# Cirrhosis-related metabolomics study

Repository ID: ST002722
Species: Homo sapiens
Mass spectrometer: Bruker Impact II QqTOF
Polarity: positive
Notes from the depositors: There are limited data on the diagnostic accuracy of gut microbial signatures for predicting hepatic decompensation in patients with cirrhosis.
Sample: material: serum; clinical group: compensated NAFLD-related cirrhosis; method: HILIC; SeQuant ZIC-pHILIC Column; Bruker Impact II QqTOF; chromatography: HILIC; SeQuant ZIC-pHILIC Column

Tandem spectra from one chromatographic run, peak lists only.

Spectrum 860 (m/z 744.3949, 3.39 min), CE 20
89.060 50
101.059 11
103.077 22
115.112 14
133.086 30
147.101 19
177.111 15
191.126 11
333.144 100
334.147 25

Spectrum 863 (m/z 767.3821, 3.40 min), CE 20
87.081 5
89.060 24
103.075 10
117.091 5
133.085 19
147.101 7
177.111 6
191.126 5
333.145 100
334.148 17

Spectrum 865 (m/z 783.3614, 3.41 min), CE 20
87.044 22
89.060 100
103.076 67
117.091 25
133.085 92
147.101 49
177.111 35
191.127 41
333.146 85
334.148 24

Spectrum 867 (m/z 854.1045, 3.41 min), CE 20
89.060 47
103.076 28
133.085 27
147.101 23
333.144 50
575.505 100
576.504 38
577.517 58
578.526 21
597.492 18

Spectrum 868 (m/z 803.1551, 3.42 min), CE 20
89.060 100
101.096 29
103.076 44
133.085 60
145.122 26
147.101 31
177.112 25
191.127 35
205.143 21
333.146 42

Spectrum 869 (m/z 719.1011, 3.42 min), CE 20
89.060 100
101.060 22
103.075 42
133.086 67
147.101 39
177.111 27
191.127 21
333.144 56
716.440 37
716.937 46

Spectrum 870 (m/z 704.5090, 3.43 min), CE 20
87.044 17
89.060 100
103.075 43
133.085 64
147.100 31
177.111 23
191.126 26
238.088 19
333.145 89
334.149 20

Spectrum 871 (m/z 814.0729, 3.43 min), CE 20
87.080 29
89.060 71
103.076 34
117.092 19
133.085 39
147.100 37
191.125 21
205.142 18
333.144 100
334.149 19

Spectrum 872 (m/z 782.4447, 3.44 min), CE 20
87.080 20
89.060 100
101.060 15
103.076 51
133.085 88
147.101 35
159.136 17
177.111 39
191.127 25
333.145 96

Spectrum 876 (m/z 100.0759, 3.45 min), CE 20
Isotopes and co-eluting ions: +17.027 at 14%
100.077 100

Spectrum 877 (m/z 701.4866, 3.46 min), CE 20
89.060 100
101.096 21
103.077 38
117.090 18
133.085 88
147.100 39
191.126 24
238.089 31
333.146 81
334.149 24

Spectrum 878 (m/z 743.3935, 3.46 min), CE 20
89.060 25
103.076 18
117.092 6
133.085 25
147.102 12
159.137 6
177.110 8
191.126 11
333.145 100
334.148 16

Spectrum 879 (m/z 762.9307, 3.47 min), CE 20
87.044 13
89.060 64
101.059 15
103.076 31
133.086 49
147.102 27
177.111 20
333.146 100
760.469 24
760.963 24

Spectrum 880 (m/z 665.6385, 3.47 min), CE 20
89.060 27
103.076 11
133.085 21
147.100 7
177.111 8
333.145 100
334.150 21
459.346 6

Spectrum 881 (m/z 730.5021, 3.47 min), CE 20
85.066 22
87.044 25
89.060 100
103.076 49
115.112 24
133.086 61
147.102 34
177.111 26
191.127 32
333.146 40

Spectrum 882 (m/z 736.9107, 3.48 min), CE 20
73.029 19
89.060 100
103.076 54
133.085 87
145.121 18
147.101 34
177.111 38
191.128 25
238.090 18
333.145 61

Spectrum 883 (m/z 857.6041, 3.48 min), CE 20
89.060 100
103.077 36
133.084 68
147.100 40
191.126 40
333.145 73
577.518 65
578.523 41
597.487 40
601.520 40

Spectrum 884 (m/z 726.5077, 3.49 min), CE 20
89.060 63
103.076 38
117.091 12
133.086 43
147.101 21
177.113 11
191.126 12
238.091 16
333.146 100
334.150 25

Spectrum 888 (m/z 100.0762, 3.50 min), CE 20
100.076 100

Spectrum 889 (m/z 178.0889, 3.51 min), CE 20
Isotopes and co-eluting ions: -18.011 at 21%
100.076 24
114.091 100
118.065 16

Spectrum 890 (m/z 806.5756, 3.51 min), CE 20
87.081 24
89.060 100
103.076 50
115.112 24
133.086 75
147.102 34
177.111 26
191.126 33
333.144 25
804.493 34

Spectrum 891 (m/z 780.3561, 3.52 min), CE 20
87.044 16
87.080 26
89.060 98
103.076 53
117.090 17
133.085 79
147.101 40
177.111 19
333.146 100
334.147 16

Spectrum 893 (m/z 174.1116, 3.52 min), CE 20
100.076 100

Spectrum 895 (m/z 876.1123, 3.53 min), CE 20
89.060 37
103.075 27
133.085 34
147.100 23
238.090 40
333.145 44
599.504 100
600.504 28
601.515 65
603.532 59

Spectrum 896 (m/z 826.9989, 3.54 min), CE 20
87.045 35
89.060 84
103.076 57
133.085 100
147.101 61
177.111 54
191.127 46
333.147 56
549.491 35
827.010 36

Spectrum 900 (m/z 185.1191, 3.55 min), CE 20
70.066 5
98.060 38
100.076 8
125.107 9
126.091 100
127.094 8
143.117 10

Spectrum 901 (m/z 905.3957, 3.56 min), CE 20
89.061 12
133.086 11
333.145 14
625.517 9
627.534 100
628.540 50
629.551 27
630.553 11
887.559 17
888.567 9

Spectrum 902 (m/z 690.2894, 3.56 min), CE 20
89.060 100
101.098 18
103.076 56
117.091 26
133.086 89
147.100 29
177.110 33
191.127 32
205.144 16
333.146 38

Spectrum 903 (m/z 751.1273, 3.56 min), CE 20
87.045 15
87.081 19
89.060 100
101.060 19
103.076 50
133.085 82
147.101 37
177.111 25
191.127 27
333.144 27

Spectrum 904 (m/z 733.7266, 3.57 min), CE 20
89.060 100
101.060 19
101.096 20
103.076 52
133.086 78
145.120 21
147.100 41
191.127 24
238.090 17
333.144 24
